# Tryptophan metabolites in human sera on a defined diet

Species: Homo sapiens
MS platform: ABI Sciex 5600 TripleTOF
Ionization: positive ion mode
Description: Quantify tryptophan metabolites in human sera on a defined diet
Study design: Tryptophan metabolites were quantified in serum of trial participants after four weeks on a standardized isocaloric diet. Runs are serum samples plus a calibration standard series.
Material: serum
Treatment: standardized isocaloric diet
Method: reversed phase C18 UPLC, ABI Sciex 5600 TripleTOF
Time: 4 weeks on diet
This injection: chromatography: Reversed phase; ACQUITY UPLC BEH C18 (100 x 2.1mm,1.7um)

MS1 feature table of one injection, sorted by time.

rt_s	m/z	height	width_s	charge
375	392.332	1.2e2	25	-
377	172.994	7.4e1	28	-
377	138.990	6.0e1	21	-
380	188.089	9.3e2	9	-
380	377.257	8.1e2	16	1
380	303.212	7.9e2	16	1
380	272.065	4.9e2	14	-
380	125.071	3.4e2	21	-
380	143.083	2.8e2	12	-
380	171.117	2.8e2	46	-
380	257.097	2.0e2	21	-
380	313.182	1.9e2	14	-
380	371.145	1.6e2	32	-
380	147.058	9.7e1	16	-
380	115.084	6.4e1	14	-
382	252.185	4.2e2	14	-
382	175.051	3.9e2	11	-
382	144.079	9.8e1	60	-
382	279.189	8.9e1	32	-
382	95.057	6.9e1	18	-
384	300.177	8.3e2	21	1
384	153.037	6.6e2	11	-
384	130.076	5.3e2	9	-
384	226.040	4.0e2	9	-
384	160.090	3.7e2	9	-
384	193.141	1.9e2	21	-
384	156.119	1.1e2	14	-
384	355.148	1.0e2	53	-
387	285.162	8.1e2	7	-
387	245.164	5.8e2	18	-
387	179.124	4.8e2	11	-
387	215.150	4.7e2	16	-
387	133.112	4.3e2	18	-
387	151.125	4.0e2	14	-
387	327.114	2.5e2	25	-
387	223.156	9.2e1	21	-
387	150.140	7.2e1	18	-
387	173.150	6.0e1	25	-
391	211.153	6.8e2	12	-
391	259.183	5.9e2	18	-
